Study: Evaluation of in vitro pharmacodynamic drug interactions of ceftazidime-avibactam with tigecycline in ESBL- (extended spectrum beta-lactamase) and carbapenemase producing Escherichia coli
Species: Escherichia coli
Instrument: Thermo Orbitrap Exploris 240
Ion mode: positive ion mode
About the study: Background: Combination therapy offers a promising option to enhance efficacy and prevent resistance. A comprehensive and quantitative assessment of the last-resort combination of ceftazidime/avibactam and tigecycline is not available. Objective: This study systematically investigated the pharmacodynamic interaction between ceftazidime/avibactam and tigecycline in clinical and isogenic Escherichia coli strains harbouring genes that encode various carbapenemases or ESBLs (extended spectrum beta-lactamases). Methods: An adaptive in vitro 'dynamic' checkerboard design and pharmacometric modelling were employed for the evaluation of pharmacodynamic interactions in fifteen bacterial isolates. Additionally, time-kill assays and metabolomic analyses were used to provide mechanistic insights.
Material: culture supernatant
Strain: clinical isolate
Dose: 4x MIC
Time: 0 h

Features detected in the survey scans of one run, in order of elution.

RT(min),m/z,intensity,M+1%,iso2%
2.55,580.3820,9.2e5,-,-
2.55,435.2575,7.8e5,-,-
2.56,715.4223,9.9e5,-,-
2.56,477.2468,7.9e5,-,-
2.56,570.3490,7.2e5,-,-
2.58,268.1290,3.6e6,20,-
2.58,227.1389,3.3e6,-,-
2.58,574.4172,1.5e6,48,-
2.58,360.1915,7.9e5,-,-
2.59,199.1440,3.0e6,13,-
2.59,331.2416,1.8e6,-,-
2.59,251.1407,1.8e6,-,-
2.59,566.3655,1.4e6,45,-
2.59,258.1445,1.1e6,-,-
2.59,641.4223,9.7e5,-,-
2.59,229.1475,8.2e5,-,-
2.61,287.1599,2.7e6,-,-
2.61,740.4907,1.9e6,49,-
2.61,767.5093,1.2e6,-,-
2.61,306.1082,9.9e5,-,-
2.61,498.3279,7.7e5,-,-
2.62,137.0456,5.1e6,-,-
2.62,252.1474,3.9e6,-,-
2.62,94.0650,9.1e5,-,-
2.62,251.2035,6.5e5,-,-
2.64,579.3692,1.2e6,-,-
2.64,468.2448,1.1e6,-,-
2.64,328.2079,1.1e6,-,-
2.64,186.1024,9.8e5,-,-
2.66,72.0806,3.6e6,-,-
2.66,251.0946,6.6e5,-,-
2.66,245.2037,6.2e5,-,-
2.67,766.5060,2.4e6,-,-
2.67,251.1569,2.1e6,-,-
2.67,405.1655,1.7e6,-,-
2.67,385.2807,1.3e6,-,-
2.67,613.3434,1.0e6,-,-
2.69,229.1182,6.8e6,13,-
2.69,578.3655,4.4e6,-,-
2.69,183.1127,2.2e6,-,-
2.69,366.1786,9.2e5,-,-
2.69,169.1334,8.2e5,-,-
2.69,121.0759,6.2e5,-,-
2.70,293.1129,3.5e6,16,-
2.70,457.2289,2.9e6,20,-
2.70,329.2200,2.5e6,-,-
2.70,106.0497,1.0e6,-,-
2.70,653.3861,8.7e5,-,-
2.70,87.0996,8.2e5,-,-
2.70,259.1109,6.7e5,-,-
2.72,643.4380,3.0e6,36,-
2.72,70.0639,2.6e6,-,-
2.72,254.1172,9.9e5,-,-
2.72,576.3133,8.4e5,-,-
2.73,328.2099,1.9e6,-,-
2.73,229.1478,8.6e5,-,-
2.75,556.3698,2.9e6,-,-
2.75,300.1551,2.0e6,19,-
2.75,521.2238,1.3e6,40,-
2.75,619.3079,1.0e6,-,-
2.75,279.1593,6.7e5,-,-
2.75,115.0864,6.4e5,-,-
2.76,70.0650,4.7e6,-,-
2.76,251.1587,2.4e6,-,-
2.76,120.0806,1.7e6,-,-
2.76,326.1708,1.6e6,22,-
2.76,281.1767,1.3e6,-,-
2.76,696.3800,1.1e6,37,-
2.76,403.1530,1.0e6,-,-
2.76,81.0333,8.1e5,-,-
2.76,180.1494,7.4e5,-,-
2.78,325.1755,3.4e6,20,10
2.78,245.1495,1.8e6,16,-
2.78,166.0722,1.4e6,-,-
2.78,599.3280,1.2e6,-,-
2.78,279.1795,1.1e6,-,-
2.78,687.4098,6.6e5,-,-
2.80,539.3181,1.4e6,-,-
2.80,594.3855,8.9e5,-,-
2.80,530.3179,6.3e5,-,-
2.81,360.1953,5.2e6,19,6
2.83,251.1420,2.1e6,-,-
2.83,647.3279,1.6e6,38,-
2.83,229.1467,1.1e6,-,-
2.83,280.1675,9.4e5,-,-
2.83,554.3176,6.5e5,31,-
2.84,100.0756,2.6e6,-,-
2.84,749.4068,1.3e6,45,-
2.84,578.3179,8.6e5,-,-
2.84,61.0395,7.6e5,-,-
2.84,253.1540,7.5e5,-,-
2.86,120.0654,2.7e6,-,-
2.86,124.0391,1.4e6,-,-
2.87,306.1082,2.2e6,25,-
2.87,288.0976,1.0e6,-,-
2.87,597.3123,7.6e5,-,-
2.89,251.1422,1.8e6,-,-
2.89,156.1130,1.1e6,-,-
2.89,251.0972,6.2e5,-,-
2.90,558.3279,2.5e6,36,-
2.90,120.0807,2.1e6,-,-
2.90,247.1189,2.1e6,14,-
2.90,164.0705,8.2e5,-,-
2.90,272.1391,6.8e5,-,-
2.92,721.3870,2.0e6,37,11
2.93,231.1636,1.3e6,-,-
2.95,251.1421,1.6e6,-,-
2.95,228.4176,7.5e5,-,-
2.97,408.2491,7.1e6,24,-
2.97,240.1018,7.0e6,18,-
2.97,741.4286,9.4e5,-,-
2.97,219.1127,7.4e5,-,-
2.98,104.1069,5.6e6,-,-
2.98,644.3759,2.4e6,42,11
2.98,265.1638,1.0e6,-,-
2.98,251.1432,9.8e5,-,-
2.98,721.4489,9.7e5,45,-
2.98,265.1446,9.3e5,-,-
2.98,292.1290,6.4e5,-,-
3.00,350.2073,5.9e6,21,-
3.00,120.0807,3.6e6,-,-
3.00,245.1283,1.3e6,-,-
3.00,735.3912,1.0e6,46,-
3.00,235.1440,9.2e5,-,-
3.01,445.3018,2.5e6,23,-
3.01,85.0759,1.6e6,-,-
3.01,701.4073,1.3e6,-,-
3.01,378.2133,1.2e6,-,-
3.01,521.1730,9.2e5,-,-
3.01,633.3121,7.9e5,-,-
3.01,513.2677,7.2e5,-,-
3.01,416.2153,6.9e5,-,-
3.01,719.4328,6.7e5,46,-
3.03,261.0902,4.1e6,12,6
3.03,580.3701,1.2e6,45,-
3.03,209.1284,1.0e6,-,-
3.03,362.2109,1.0e6,-,-
3.03,624.3963,9.6e5,32,-
3.03,320.1636,9.6e5,-,-
3.03,658.3791,9.1e5,36,-
3.03,266.1518,8.7e5,-,-
3.03,206.1175,6.8e5,-,-
3.03,358.1429,6.3e5,-,-
3.04,622.3803,2.0e6,41,-
3.04,189.1021,9.5e5,-,-
3.04,265.1469,9.3e5,-,-
3.04,231.1585,8.2e5,-,-
3.04,266.1510,7.0e5,-,-
3.06,607.3806,8.9e5,32,-
3.06,388.2076,6.2e5,-,-
3.08,229.1472,1.2e6,-,-
3.08,699.3912,1.0e6,-,-
3.08,174.1236,6.8e5,-,-
3.09,285.1343,4.3e6,18,-
3.09,525.2703,2.9e6,34,-
3.09,385.2807,1.1e6,-,-
3.09,453.2165,6.7e5,-,-
3.11,396.1949,1.9e6,21,-
3.11,231.1622,1.8e6,-,-
3.11,115.0694,1.3e6,-,-
3.12,287.1711,3.7e6,15,-
3.12,342.2133,1.8e6,16,-
3.12,556.3335,1.2e6,-,-
3.12,104.0527,1.1e6,-,-
3.14,415.2549,1.8e6,-,-
3.14,106.0497,1.1e6,-,-
3.15,227.1252,8.2e5,-,-
3.17,72.0807,7.8e6,4,-
3.18,429.2817,1.4e6,30,-
3.20,357.1654,2.2e6,24,-
3.23,231.1623,2.3e6,-,-
3.23,315.2104,1.5e6,-,-
3.23,229.1474,1.4e6,-,-
3.23,587.3280,8.8e5,-,-
3.25,229.1487,1.7e6,-,-
3.25,217.1368,7.0e5,-,-
3.26,185.1283,1.8e6,-,-
3.26,487.3123,1.2e6,-,-
3.26,619.3443,1.1e6,-,-
3.26,229.1642,7.8e5,-,-
3.26,173.1283,7.5e5,-,-
3.28,293.6471,9.6e5,-,-
3.29,132.1018,7.3e6,-,-
3.29,229.1608,1.5e6,-,-
3.29,313.1545,1.1e6,28,-
3.29,586.2865,9.7e5,-,-
3.31,70.0650,4.3e6,-,-
3.31,556.3699,3.0e6,32,-
3.31,305.1491,2.6e6,21,-
3.31,271.1023,1.8e6,-,-
3.31,346.2334,1.7e6,23,-
3.31,641.4223,1.2e6,37,-
3.32,590.3547,6.3e5,26,-
3.35,249.0902,1.9e6,-,-
3.35,417.2164,1.0e6,-,-
3.35,227.1753,9.6e5,18,-
3.39,186.0872,4.1e6,7,-
3.39,266.0439,1.0e6,-,-
3.39,231.1207,9.0e5,-,-
3.39,479.2528,8.2e5,24,-
3.39,724.3537,7.0e5,49,-
3.40,72.0806,6.1e6,6,-
3.42,643.4382,2.9e6,35,-
3.42,726.3694,1.7e6,38,-
3.42,560.4011,6.7e5,-,-
3.43,413.2756,3.1e6,22,-
3.43,631.2965,8.1e5,43,-
3.43,811.4219,6.2e5,-,-
3.45,297.1265,6.7e6,17,6
3.45,445.3018,1.2e6,20,-
3.45,105.1039,8.0e5,-,-
3.46,104.1211,7.8e5,-,-
3.46,584.3218,7.1e5,-,-
3.49,229.1621,9.0e5,-,-
3.51,633.3122,3.1e6,37,13
3.51,718.3648,9.9e5,61,-
3.51,653.4201,7.5e5,-,-
3.51,579.3577,6.4e5,-,-
3.53,171.1491,4.2e6,-,-
3.53,459.2599,3.1e6,31,-
3.53,551.3377,1.1e6,-,-
3.53,317.2200,1.1e6,-,-
3.53,259.1652,1.1e6,-,-
3.53,74.0599,8.8e5,-,-
3.53,73.0840,7.4e5,-,-
3.54,359.1599,3.0e6,28,-
3.54,437.3694,1.8e6,31,-
3.54,364.1866,8.7e5,-,-
3.54,231.1886,7.2e5,-,-
3.56,302.2073,2.5e6,24,-
3.56,245.1283,1.3e6,-,-
3.56,542.3909,7.5e5,-,-
3.56,104.1215,7.4e5,-,-
3.56,231.1503,7.2e5,-,-
3.57,550.3342,3.9e6,-,-
3.57,578.3547,1.8e6,-,-
3.57,231.1532,1.1e6,-,-
3.57,617.4225,9.0e5,-,-
3.57,273.1443,6.8e5,-,-
3.59,399.2600,5.1e6,24,-
3.59,651.4068,3.1e6,33,-
3.59,281.0986,1.3e6,-,-
3.59,497.2424,1.1e6,-,-
3.59,138.0912,1.0e6,-,-
3.59,229.0973,1.0e6,-,-
3.60,231.1622,6.9e6,-,-
3.60,231.1601,2.6e6,-,-
3.60,338.2047,2.0e6,17,-
3.60,121.0647,1.7e6,-,-
3.60,671.3752,9.4e5,-,-
3.60,552.3500,6.8e5,-,-
3.62,482.2970,1.4e6,43,-
3.62,358.1735,9.4e5,-,-
3.62,570.3029,9.0e5,38,-
3.62,565.3420,7.0e5,-,-
3.62,619.2994,6.9e5,-,-
3.63,566.3544,4.0e6,41,-
3.63,213.1597,3.6e6,-,-
3.63,231.2170,2.6e6,12,-
3.63,247.1438,2.4e6,16,-
3.63,557.4016,1.6e6,-,-
3.63,354.1789,1.6e6,-,-
3.65,232.1673,7.7e6,-,-
3.65,219.1490,1.3e6,-,-
3.65,548.3916,7.6e5,-,-
3.67,72.0794,4.3e6,-,-
3.67,564.3388,2.0e6,-,-
3.67,532.3701,1.8e6,-,-
3.67,562.3807,9.1e5,-,-
3.68,185.1648,4.6e6,15,-
3.68,271.1896,4.2e6,-,-
3.68,585.4079,1.4e6,-,-
3.68,629.4225,1.4e6,29,-
3.68,236.1159,1.2e6,-,-
3.70,73.0840,1.1e6,-,-
3.70,548.3650,1.0e6,-,-
3.71,461.3333,1.3e6,-,-
3.71,214.1632,6.5e5,-,-
3.73,112.0869,2.8e6,-,-
3.73,270.1826,2.7e6,-,-
3.73,231.1847,1.7e6,-,-
3.73,200.1281,1.2e6,-,-
3.73,462.2461,1.0e6,-,-
3.73,760.4706,6.7e5,-,-
3.74,233.1769,5.2e6,-,-
3.74,270.1847,2.0e6,-,-
3.74,272.1992,9.6e5,-,-
3.74,272.1925,7.3e5,-,-
3.74,73.0840,6.8e5,-,-
3.74,560.3288,6.4e5,-,-
3.76,231.1235,1.9e6,-,-
3.76,342.2497,1.3e6,-,-
3.76,665.3386,1.0e6,-,-
3.76,639.4193,9.2e5,-,-
3.76,279.1337,9.1e5,-,-
3.77,231.2188,2.1e6,-,-
3.77,231.1824,1.9e6,-,-
3.77,86.0947,1.3e6,-,-
3.77,723.3912,1.1e6,-,-
3.79,386.2480,9.6e5,-,-
3.79,257.1860,8.0e5,-,-
3.81,461.2427,3.2e6,-,-
3.81,196.0968,6.3e5,-,-
3.82,60.0443,1.3e6,-,-
3.82,259.1287,1.0e6,-,-
3.84,385.2445,4.2e6,-,-
3.84,493.2291,2.1e6,26,-
3.84,120.0807,1.5e6,-,-
3.85,231.2166,1.1e6,-,-
3.87,221.0921,5.7e6,15,-
3.87,555.3861,7.0e5,-,-
3.88,627.4071,1.5e6,45,-
3.88,271.1765,1.3e6,15,-
3.88,87.0997,1.3e6,-,-
3.90,160.1332,3.2e6,10,-
3.90,426.2023,1.8e6,-,-
3.90,543.3581,7.1e5,-,-
3.90,330.1658,6.3e5,-,-
3.91,221.1034,1.0e6,-,-
3.93,254.1499,6.4e5,-,-
3.94,131.1178,3.3e6,-,-
3.96,270.2022,6.3e5,-,-
3.97,779.5131,6.8e5,-,-
3.97,427.2057,6.2e5,-,-
3.99,542.3547,1.9e6,-,-
4.01,120.0807,2.5e6,-,-
4.01,348.1952,1.4e6,-,-
4.01,84.0807,6.7e5,-,-
4.01,335.1713,6.7e5,-,-
4.02,576.3419,1.4e6,-,-
4.02,532.3103,1.1e6,-,-
4.05,738.4753,3.1e6,38,15
4.05,442.2659,1.7e6,27,-
4.05,229.1663,1.1e6,-,-
4.05,548.2842,1.0e6,-,-
4.05,454.2660,1.0e6,34,-
4.05,229.1731,7.6e5,-,-
4.10,74.0599,8.7e5,-,-
4.10,512.3348,6.6e5,-,-
4.11,751.5066,1.4e6,43,-
4.13,435.1761,1.3e6,-,-
4.13,127.1229,6.8e5,-,-
4.14,355.1499,4.2e6,24,-
4.14,339.1662,3.4e6,15,-
4.14,361.1951,1.8e6,-,-
4.14,596.3282,1.4e6,-,-
4.14,106.0498,1.1e6,-,-
4.14,392.1928,8.3e5,-,-
4.16,70.0638,6.5e6,-,-
4.16,295.1761,2.8e6,20,-
4.16,431.2289,6.8e5,-,-
4.17,584.3005,1.0e6,-,-
4.17,298.1760,6.4e5,-,-
4.17,144.0654,6.3e5,-,-
4.19,229.0621,9.9e5,-,-
4.19,554.3544,9.1e5,-,-
4.21,635.4120,4.5e6,35,7
4.21,120.0807,3.7e6,-,-
4.21,311.1600,1.8e6,-,-
4.21,267.1614,8.2e5,-,-
4.21,242.1945,7.3e5,-,-
4.21,273.1555,6.3e5,-,-
4.22,229.1447,6.5e6,11,-
4.22,583.2969,2.8e6,-,-
4.22,583.3922,1.3e6,-,-
4.22,663.3231,1.0e6,-,-
4.24,360.1917,7.7e6,-,-
4.24,229.1086,3.6e6,-,-
4.24,229.1379,1.9e6,-,-
4.24,656.3651,9.1e5,-,-
4.25,74.0712,5.3e6,-,-
4.25,229.1059,4.2e6,12,-
4.25,229.1338,1.3e6,-,-
4.25,416.2156,1.2e6,-,-
4.25,229.1286,9.4e5,-,-
4.25,467.2977,8.2e5,-,-
4.25,229.1238,7.5e5,-,-
4.25,229.1860,6.6e5,-,-
4.27,457.3019,4.0e6,31,-
4.27,251.1367,1.9e6,-,-
4.27,578.3214,1.4e6,-,-
4.27,267.1103,1.1e6,-,-
4.28,183.1491,2.2e6,-,-
4.28,669.3963,1.3e6,44,-
4.28,587.3874,1.2e6,35,-
4.28,432.1894,9.7e5,-,-
4.28,561.3001,6.4e5,-,-
4.30,539.3185,6.5e6,-,-
4.30,558.3131,7.3e5,-,-
4.30,543.3607,7.1e5,-,-
4.31,120.0807,6.3e6,-,-
4.31,229.1657,5.0e6,-,-
4.31,229.1404,3.2e6,-,-
4.31,229.1675,2.7e6,-,-
4.33,577.2746,6.2e5,-,-
4.35,229.1825,1.4e6,-,-
4.35,346.2334,1.3e6,-,-
4.35,607.3808,1.2e6,47,-
4.35,562.3264,9.1e5,-,-
4.35,588.3597,6.2e5,-,-
